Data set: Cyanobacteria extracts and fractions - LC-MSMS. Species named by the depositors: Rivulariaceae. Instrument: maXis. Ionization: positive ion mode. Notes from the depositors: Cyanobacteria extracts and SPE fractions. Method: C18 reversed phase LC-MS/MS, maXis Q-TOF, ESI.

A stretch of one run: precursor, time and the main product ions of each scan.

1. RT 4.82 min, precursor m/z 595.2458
595.246 999 / 282.967 461 / 300.979 432 /
264.955 273 / 331.205 251 / 375.020 232 /
357.009 136 / 246.946 121 / 387.236 109 /
313.197 91 / 535.225 86 / 369.222 83 /
182.977 82 / 200.988 75 / 283.968 51 /
332.208 49 / 295.182 45 / 144.957 42 /
160.991 40 / 577.238 38 / 338.991 38 /
228.947 37

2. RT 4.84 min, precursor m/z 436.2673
156.011 999 / 137.999 756 / 418.254 69 /
157.013 64 / 158.008 46 / 139.996 38 /
139.001 36 / 95.059 25 / 400.245 22 /
436.266 19 / 419.265 17 / 433.213 16 /
434.200 15 / 165.997 11

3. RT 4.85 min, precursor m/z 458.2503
177.994 999 / 458.250 160 / 367.171 123 /
440.240 100 / 159.984 83 / 456.244 81 /
179.991 72 / 274.902 57 / 452.245 52 /
441.250 47 / 141.942 44 / 206.910 42 /
453.250 42 / 175.129 39 / 369.176 39 /
382.070 38

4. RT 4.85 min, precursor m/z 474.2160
432.205 999 / 450.214 887 / 211.973 415 /
193.961 266 / 229.984 230 / 474.215 196 /
451.215 193 / 433.204 188 / 194.945 187 /
212.957 185 / 414.190 181 / 468.224 165 /
175.949 123 / 112.965 116 / 176.933 113 /
230.971 106 / 434.200 75 / 452.211 74 /
453.213 57 / 405.160 54 / 415.195 47 /
387.143 42

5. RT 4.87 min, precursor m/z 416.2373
177.994 999 / 159.982 230 / 398.229 199 /
416.234 44 / 357.210 35 / 250.923 34

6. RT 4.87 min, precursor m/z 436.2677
156.011 999 / 137.998 381 / 434.200 81 /
136.898 77 / 416.195 56 / 148.992 51 /
277.098 51 / 394.886 49 / 162.897 46 /
300.907 46 / 405.154 46 / 157.013 44 /
334.891 43 / 420.212 43 / 195.947 42

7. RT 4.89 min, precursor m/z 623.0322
623.032 999 / 540.004 866 / 477.985 324 /
558.015 293 / 475.989 186 / 393.963 182 /
455.983 155 / 413.970 133 / 415.966 112 /
331.945 102 / 541.007 99 / 351.951 75 /
457.979 73 / 289.930 65 / 353.946 51 /
269.924 42 / 395.960 39 / 290.916 37 /
478.983 37

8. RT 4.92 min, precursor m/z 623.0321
623.032 999 / 540.004 797 / 477.985 341 /
558.015 289 / 475.989 205 / 393.964 188 /
455.983 158 / 415.966 124 / 413.971 118 /
541.006 110 / 331.944 96 / 351.951 85 /
289.931 61 / 457.979 58 / 353.947 44 /
395.959 42 / 290.914 41 / 373.955 38 /
478.984 37 / 329.949 36 / 291.927 35

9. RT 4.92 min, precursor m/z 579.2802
353.256 999 / 354.259 244 / 579.280 114 /
341.041 99 / 248.989 86 / 230.977 52 /
148.999 40 / 481.303 29 / 355.266 26 /
231.984 22 / 395.273 21 / 445.295 20 /
463.310 19 / 136.895 18 / 466.164 15 /
214.930 15 / 249.993 15 / 313.265 14 /
469.090 14 / 482.321 14

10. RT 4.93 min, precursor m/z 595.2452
595.246 999 / 300.979 259 / 282.967 218 /
264.954 195 / 331.203 142 / 313.194 99 /
182.977 83 / 369.222 73 / 124.967 68 /
535.224 62 / 375.018 61 / 200.990 60 /
387.231 56 / 246.950 51 / 283.971 47 /
357.011 45 / 295.179 41 / 577.229 39 /
332.207 39 / 266.951 36 / 222.942 33 /
559.227 33

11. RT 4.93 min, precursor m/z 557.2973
313.264 999 / 239.221 399 / 314.268 170 /
240.225 111 / 109.074 106 / 95.058 87 /
257.233 70 / 97.072 66 / 331.279 53 /
221.210 43 / 315.270 42 / 81.039 31 /
165.146 31 / 222.214 29 / 123.089 26 /
137.111 25 / 111.087 24 / 85.070 23 /
125.109 23 / 275.251 22 / 71.054 21 /
400.879 21

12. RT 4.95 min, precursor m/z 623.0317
623.032 999 / 540.004 846 / 477.985 329 /
558.015 282 / 475.990 208 / 393.963 175 /
455.982 167 / 415.966 137 / 413.971 123 /
331.944 100 / 541.008 87 / 351.951 69 /
289.932 62 / 457.979 56 / 269.923 42 /
353.948 41 / 395.958 40 / 478.980 39 /
290.915 37 / 291.926 37 / 559.014 36 /
287.935 35

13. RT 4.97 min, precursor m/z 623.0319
623.031 999 / 540.004 876 / 477.985 291 /
558.015 268 / 475.992 190 / 455.982 186 /
393.963 168 / 541.007 107 / 413.971 107 /
415.966 107 / 331.945 92 / 351.951 78 /
289.931 72 / 457.980 54 / 287.935 46 /
395.959 41 / 290.915 37

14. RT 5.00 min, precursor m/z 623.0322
623.031 999 / 540.004 804 / 558.015 295 /
477.985 291 / 475.990 191 / 393.963 183 /
455.982 147 / 413.971 117 / 415.967 104 /
331.944 100 / 541.006 93 / 351.950 59 /
289.930 51 / 457.978 47 / 373.958 36 /
478.982 35

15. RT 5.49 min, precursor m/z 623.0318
623.032 999 / 540.005 813 / 477.985 315 /
558.016 276 / 393.964 178 / 475.989 166 /
455.983 156 / 413.971 124 / 331.944 106 /
415.966 100 / 541.007 100 / 351.952 68 /
457.979 63 / 289.930 45 / 478.986 38 /
291.927 37

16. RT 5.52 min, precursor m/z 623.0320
623.031 999 / 540.004 821 / 477.985 316 /
558.015 263 / 393.963 172 / 475.989 165 /
455.983 159 / 415.966 124 / 413.970 92 /
331.944 84 / 541.008 80 / 351.951 68 /
457.980 53 / 289.931 51 / 353.950 45

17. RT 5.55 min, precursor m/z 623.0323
623.032 999 / 540.004 848 / 477.986 325 /
558.015 254 / 475.990 190 / 393.963 178 /
455.982 169 / 413.971 124 / 415.967 120 /
331.944 95 / 541.007 74 / 289.930 65 /
351.951 64 / 457.979 59 / 395.959 42 /
353.948 40 / 290.913 37 / 373.958 36

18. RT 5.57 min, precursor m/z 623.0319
623.032 999 / 540.004 825 / 477.986 332 /
558.017 257 / 393.963 195 / 475.991 176 /
455.983 164 / 413.971 115 / 415.966 109 /
541.008 96 / 331.945 94 / 351.950 86 /
457.977 52 / 289.931 50 / 373.956 43 /
353.947 43 / 478.987 41

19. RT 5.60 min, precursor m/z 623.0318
623.032 999 / 540.003 896 / 477.985 356 /
558.016 273 / 475.989 198 / 393.964 190 /
455.982 161 / 413.970 143 / 415.967 119 /
541.006 106 / 331.945 91 / 351.951 68 /
289.930 62 / 457.980 55 / 353.948 51 /
478.983 42 / 269.923 41 / 333.938 40 /
395.960 39 / 373.956 39 / 329.947 38

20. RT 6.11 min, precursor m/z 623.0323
623.032 999 / 540.004 765 / 477.985 316 /
558.015 253 / 475.990 186 / 393.963 176 /
455.983 144 / 415.966 109 / 413.971 109 /
541.008 97 / 351.951 93 / 331.944 87 /
457.979 50 / 289.932 43 / 329.947 40 /
291.927 37 / 287.936 37 / 353.946 36 /
395.960 36 / 478.983 34

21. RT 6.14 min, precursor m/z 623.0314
623.032 999 / 540.004 803 / 477.985 330 /
558.016 247 / 393.965 191 / 475.990 186 /
455.983 138 / 413.970 114 / 415.966 101 /
541.008 86 / 331.944 85 / 351.951 74 /
289.930 48 / 457.978 45 / 290.915 42 /
269.924 36

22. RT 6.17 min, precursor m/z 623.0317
623.031 999 / 540.003 850 / 477.985 329 /
558.015 293 / 475.989 212 / 393.964 198 /
455.982 170 / 415.965 117 / 413.970 104 /
541.005 97 / 331.943 89 / 351.951 69 /
457.978 56 / 289.930 51 / 290.913 39 /
478.984 38 / 333.939 37

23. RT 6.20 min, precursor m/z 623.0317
623.031 999 / 540.004 860 / 477.984 315 /
558.014 286 / 475.990 179 / 393.962 159 /
455.982 154 / 415.966 131 / 413.969 123 /
541.008 101 / 331.944 99 / 351.951 62 /
289.931 59 / 457.977 50 / 395.960 47 /
559.016 40 / 291.928 40 / 290.915 38 /
269.924 38

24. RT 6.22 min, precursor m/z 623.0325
623.032 999 / 540.004 872 / 477.986 340 /
558.015 287 / 393.963 192 / 475.990 187 /
455.983 174 / 413.971 136 / 415.966 123 /
331.944 117 / 541.006 108 / 351.952 74 /
457.978 62 / 289.931 57 / 353.948 48 /
269.922 41 / 559.018 41 / 373.954 39 /
395.960 38

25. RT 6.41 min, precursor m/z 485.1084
485.110 999 / 225.037 8 / 299.078 7

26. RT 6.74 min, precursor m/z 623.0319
623.031 999 / 540.004 824 / 477.985 282 /
558.014 262 / 393.964 192 / 475.989 178 /
455.982 159 / 415.967 109 / 413.971 108 /
331.944 97 / 541.006 89 / 351.951 66 /
457.979 51 / 289.930 49 / 353.946 38 /
373.957 38 / 269.923 38 / 290.915 37

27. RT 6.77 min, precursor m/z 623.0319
623.032 999 / 540.004 875 / 477.985 340 /
558.015 296 / 475.990 195 / 393.964 190 /
455.983 162 / 413.970 130 / 415.966 103 /
541.006 94 / 331.943 88 / 351.951 74 /
269.924 50 / 457.977 45 / 289.931 44 /
311.937 39 / 290.916 38

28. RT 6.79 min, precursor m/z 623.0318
623.032 999 / 540.004 853 / 477.986 351 /
558.015 289 / 475.989 183 / 393.963 182 /
455.983 167 / 415.966 137 / 331.943 124 /
413.972 117 / 541.006 108 / 289.931 66 /
351.951 60 / 457.979 59 / 333.941 48 /
269.923 44 / 290.916 43 / 373.957 41

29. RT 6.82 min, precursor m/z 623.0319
623.032 999 / 540.004 732 / 477.986 284 /
558.015 251 / 393.964 164 / 475.991 153 /
455.983 143 / 415.967 107 / 413.971 91 /
331.945 90 / 541.005 78 / 351.951 58 /
289.931 50 / 457.978 45 / 353.947 36 /
290.916 36

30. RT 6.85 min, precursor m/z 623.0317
623.032 999 / 540.004 855 / 477.985 329 /
558.016 276 / 475.989 194 / 393.964 180 /
455.983 169 / 415.966 129 / 413.970 105 /
331.945 103 / 541.006 84 / 351.952 68 /
457.977 48 / 289.930 46 / 373.957 46 /
478.985 38 / 353.948 37

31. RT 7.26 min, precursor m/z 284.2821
284.282 999 / 240.252 109 / 102.063 101 /
220.888 65 / 158.133 62 / 83.055 55 /
88.047 50 / 144.140 47

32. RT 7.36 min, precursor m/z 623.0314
623.032 999 / 540.004 860 / 477.985 348 /
558.014 307 / 475.991 191 / 455.983 176 /
393.964 164 / 331.944 120 / 413.971 109 /
541.007 103 / 415.965 93 / 351.950 69 /
289.931 55 / 457.977 54 / 353.946 44 /
478.987 41 / 291.927 40 / 269.923 39

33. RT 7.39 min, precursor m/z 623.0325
623.032 999 / 540.004 943 / 477.986 347 /
558.016 281 / 393.964 205 / 475.989 183 /
455.984 171 / 413.970 126 / 415.965 124 /
331.944 118 / 541.008 104 / 351.951 79 /
457.981 53 / 289.932 52 / 269.925 46 /
478.985 44 / 373.954 43 / 395.961 42 /
290.917 42 / 353.945 37

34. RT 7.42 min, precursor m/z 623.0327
623.032 999 / 540.004 843 / 477.985 313 /
558.015 277 / 393.963 180 / 475.988 169 /
455.983 139 / 415.968 116 / 413.970 109 /
331.944 109 / 541.008 106 / 351.950 65 /
457.978 58 / 289.930 46 / 373.956 41 /
269.924 40 / 291.925 37 / 329.948 37 /
559.015 36

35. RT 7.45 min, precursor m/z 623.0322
623.032 999 / 540.004 869 / 477.985 344 /
558.015 290 / 475.990 196 / 393.963 190 /
455.983 180 / 415.967 129 / 413.971 123 /
331.943 112 / 541.006 88 / 351.952 82 /
457.979 54 / 289.932 52 / 329.948 43 /
287.934 42 / 269.924 42 / 373.956 39 /
353.946 38 / 291.928 38

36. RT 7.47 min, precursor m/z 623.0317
623.032 999 / 540.004 817 / 477.985 341 /
558.016 272 / 393.964 195 / 475.989 179 /
455.983 168 / 413.971 111 / 415.966 104 /
541.007 96 / 331.944 90 / 351.952 75 /
289.931 72 / 457.977 53 / 291.927 44 /
478.986 42

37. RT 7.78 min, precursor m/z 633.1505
633.150 999 / 184.870 67 / 435.365 24 /
284.801 22 / 346.779 22 / 226.934 21 /
357.066 18

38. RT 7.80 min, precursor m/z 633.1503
633.149 999 / 357.060 16 / 301.051 6 /
286.995 6 / 356.064 6 / 284.994 5 /
299.046 5

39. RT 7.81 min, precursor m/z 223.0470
208.994 999 / 207.014 877 / 190.982 764 /
209.994 181 / 210.991 151 / 96.911 144 /
192.981 120 / 196.958 86 / 189.006 85 /
208.015 73 / 159.919 61

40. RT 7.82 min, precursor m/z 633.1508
633.150 999 / 357.063 14 / 356.059 10 /
158.945 8 / 223.046 8 / 284.996 7 /
184.870 6 / 301.047 5 / 286.002 5

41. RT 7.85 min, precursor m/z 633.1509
633.149 999 / 184.870 106 / 294.852 41 /
226.933 35 / 158.942 33 / 242.837 22 /
285.806 20 / 284.801 20 / 164.909 18 /
346.781 18 / 185.869 17 / 149.032 17

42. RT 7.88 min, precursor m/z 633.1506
633.148 999 / 184.868 147 / 90.947 50 /
158.943 40 / 226.860 39 / 284.806 36 /
393.777 27

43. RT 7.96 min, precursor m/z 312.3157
312.315 999 / 268.285 149 / 85.071 52

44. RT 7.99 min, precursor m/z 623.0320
623.031 999 / 540.004 838 / 477.986 350 /
558.016 261 / 475.990 202 / 455.981 181 /
393.964 165 / 415.966 156 / 331.944 114 /
413.972 106 / 541.009 96 / 351.951 72 /
289.931 62 / 457.980 51 / 353.946 47 /
395.959 40 / 269.923 39 / 125.966 38 /
309.939 37 / 290.915 37

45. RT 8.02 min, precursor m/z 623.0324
623.031 999 / 540.004 815 / 477.985 292 /
558.014 246 / 475.990 162 / 393.963 159 /
455.983 139 / 413.971 119 / 541.006 87 /
415.964 85 / 331.944 78 / 351.954 58 /
289.930 47 / 457.979 42

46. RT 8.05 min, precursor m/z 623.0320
623.031 999 / 540.004 840 / 477.985 284 /
558.015 256 / 475.989 173 / 393.963 162 /
455.983 162 / 415.965 102 / 331.945 91 /
413.971 82 / 541.005 79 / 351.952 66 /
289.932 50 / 457.978 50 / 353.947 37 /
291.927 35

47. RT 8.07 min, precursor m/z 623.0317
623.032 999 / 540.004 926 / 477.986 358 /
558.015 275 / 393.963 190 / 475.989 172 /
455.983 162 / 413.971 131 / 331.944 108 /
541.006 104 / 415.967 94 / 351.950 70 /
457.979 60 / 289.930 50 / 353.947 47 /
269.925 44 / 395.959 42 / 291.927 38

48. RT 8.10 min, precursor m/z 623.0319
623.032 999 / 540.003 788 / 477.986 303 /
558.015 262 / 475.989 186 / 393.963 166 /
455.982 145 / 413.970 115 / 331.943 111 /
415.966 104 / 541.008 87 / 351.951 62 /
289.930 53 / 457.979 49 / 353.946 39 /
478.983 38 / 395.960 36

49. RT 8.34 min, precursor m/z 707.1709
707.171 999 / 184.867 18 / 284.802 17 /
356.061 16 / 357.064 14 / 200.936 11 /
443.305 11 / 373.089 10 / 343.010 9 /
361.016 9 / 285.001 8 / 286.997 8 /
346.779 8 / 227.019 8 / 223.045 7 /
360.021 7 / 447.723 6 / 704.530 6 /
170.007 5 / 242.832 5 / 355.057 5 /
300.055 5

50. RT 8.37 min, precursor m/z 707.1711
707.171 999 / 355.063 22 / 357.061 19 /
299.049 14 / 356.063 14 / 359.019 14 /
361.019 13 / 223.048 12 / 225.043 8 /
184.868 7 / 284.996 7 / 301.047 6 /
431.084 6 / 360.017 5 / 284.810 5 /
373.091 5

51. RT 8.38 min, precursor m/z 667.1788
359.019 999 / 622.033 396 / 360.018 372 /
239.079 264 / 341.008 263 / 355.059 237 /
225.027 207 / 299.050 194 / 221.066 174 /
361.016 171 / 184.868 169 / 430.084 166 /
429.086 164 / 284.802 162 / 149.021 159 /
167.035 152 / 284.997 147 / 342.007 120 /
73.015 96 / 240.080 84 / 446.706 81 /
266.983 79

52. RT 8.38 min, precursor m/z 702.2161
355.063 999 / 299.048 599 / 223.046 592 /
284.998 376 / 356.061 287 / 281.039 198 /
184.870 196 / 360.020 192 / 357.060 191 /
359.020 188 / 429.085 183 / 226.935 157 /
371.091 155 / 341.010 152 / 158.943 119 /
225.023 115 / 352.790 111 / 286.994 111 /
300.051 106 / 167.036 103 / 266.982 94 /
91.030 87

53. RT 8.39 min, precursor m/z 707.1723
707.174 999 / 284.798 110 / 184.870 73 /
446.703 59 / 200.932 51 / 357.060 39 /
185.869 34 / 286.993 32 / 242.834 32 /
362.842 27 / 361.018 25 / 346.772 25 /
362.020 25 / 378.951 25 / 158.944 24

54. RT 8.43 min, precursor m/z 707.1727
707.172 999 / 184.868 174 / 284.798 88 /
242.830 64 / 90.948 51 / 446.712 47 /
146.983 46 / 339.180 46 / 663.464 46 /
216.905 45 / 304.824 44 / 356.056 40 /
80.917 39 / 370.782 39

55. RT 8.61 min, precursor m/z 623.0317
623.031 999 / 540.004 844 / 477.985 336 /
558.016 302 / 393.963 197 / 475.988 182 /
455.982 180 / 415.967 118 / 413.971 117 /
331.944 107 / 541.006 84 / 351.951 73 /
289.930 72 / 457.979 63 / 353.945 47 /
290.913 42 / 287.935 38 / 395.960 37 /
125.966 35

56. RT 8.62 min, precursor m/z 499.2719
499.273 999 / 184.869 152 / 158.943 47 /
284.805 46 / 226.934 46 / 285.803 33 /
186.868 32 / 252.860 31 / 162.886 28 /
90.946 24 / 346.784 22 / 158.048 21 /
179.086 21

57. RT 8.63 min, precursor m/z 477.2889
253.028 999 / 309.092 636 / 365.157 227 /
310.094 150 / 254.032 142 / 147.094 135 /
271.037 105 / 366.161 96 / 91.024 63 /
184.868 58 / 327.105 50 / 363.162 37 /
461.255 37 / 251.031 33 / 475.263 32 /
80.916 30 / 272.047 28 / 284.805 28 /
91.115 27 / 383.173 26 / 176.991 25

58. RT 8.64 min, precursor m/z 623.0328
623.031 999 / 540.003 768 / 477.985 291 /
558.017 245 / 393.962 181 / 475.990 159 /
455.982 146 / 413.971 108 / 541.007 86 /
415.966 86 / 331.944 75 / 351.951 67 /
457.981 52 / 289.930 46 / 353.947 35

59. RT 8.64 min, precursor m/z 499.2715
499.271 999 / 184.871 276 / 284.799 105 /
158.943 79 / 90.947 56 / 162.886 43 /
346.782 43 / 82.914 30 / 218.067 29 /
252.856 29 / 242.833 27 / 294.921 25 /
250.864 25

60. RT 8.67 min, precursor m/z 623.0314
623.031 999 / 540.004 851 / 477.986 372 /
558.014 268 / 475.991 199 / 393.964 195 /
455.983 152 / 413.970 124 / 415.965 118 /
331.942 117 / 541.006 95 / 351.949 75 /
457.977 59 / 289.929 55 / 478.983 39 /
373.955 37 / 329.948 37 / 290.918 36
